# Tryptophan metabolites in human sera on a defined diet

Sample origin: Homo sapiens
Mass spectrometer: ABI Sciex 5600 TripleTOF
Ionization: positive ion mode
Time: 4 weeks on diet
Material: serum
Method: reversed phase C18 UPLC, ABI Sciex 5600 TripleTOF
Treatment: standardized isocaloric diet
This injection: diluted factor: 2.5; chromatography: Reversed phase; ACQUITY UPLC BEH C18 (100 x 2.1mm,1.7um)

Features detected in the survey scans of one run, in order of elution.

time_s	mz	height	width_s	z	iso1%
9	147.057	1.9e2	11	-	-
9	223.932	1.4e2	32	-	-
9	171.168	1.4e2	7	-	-
9	76.045	6.4e1	30	-	-
12	214.918	3.6e1	16	-	-
16	101.069	6.6e1	34	-	-
16	148.948	6.4e1	25	-	-
16	105.079	6.2e1	21	-	-
19	200.150	4.7e1	23	-	-
21	185.145	2.0e2	12	-	-
21	241.913	2.0e2	16	-	-
21	157.111	1.6e2	9	-	-
21	167.124	1.1e2	18	-	-
21	243.992	9.3e1	14	-	-
21	90.515	9.1e1	25	-	-
21	163.094	8.9e1	32	-	-
21	369.353	8.5e1	14	-	-
21	174.130	8.4e1	21	-	-
21	213.913	8.4e1	18	-	-
21	212.907	8.3e1	18	-	-
21	187.977	8.3e1	21	-	-
21	142.099	8.0e1	18	-	-
21	293.891	7.6e1	14	-	-
21	125.979	7.5e1	23	-	-
21	215.149	7.0e1	23	-	-
21	154.981	6.7e1	21	-	-
21	174.094	6.7e1	25	-	-
21	170.099	6.6e1	28	-	-
21	121.112	5.9e1	18	-	-
21	133.941	5.9e1	30	-	-
21	163.125	5.7e1	21	-	-
21	146.095	5.4e1	14	-	-
21	93.077	5.2e1	14	-	-
21	144.997	4.6e1	18	-	-
21	199.190	4.6e1	21	-	-
21	126.105	4.6e1	21	-	-
21	89.067	4.2e1	18	-	-
23	150.108	5.6e1	16	-	-
23	113.070	4.2e1	23	-	-
23	137.110	3.6e1	28	-	-
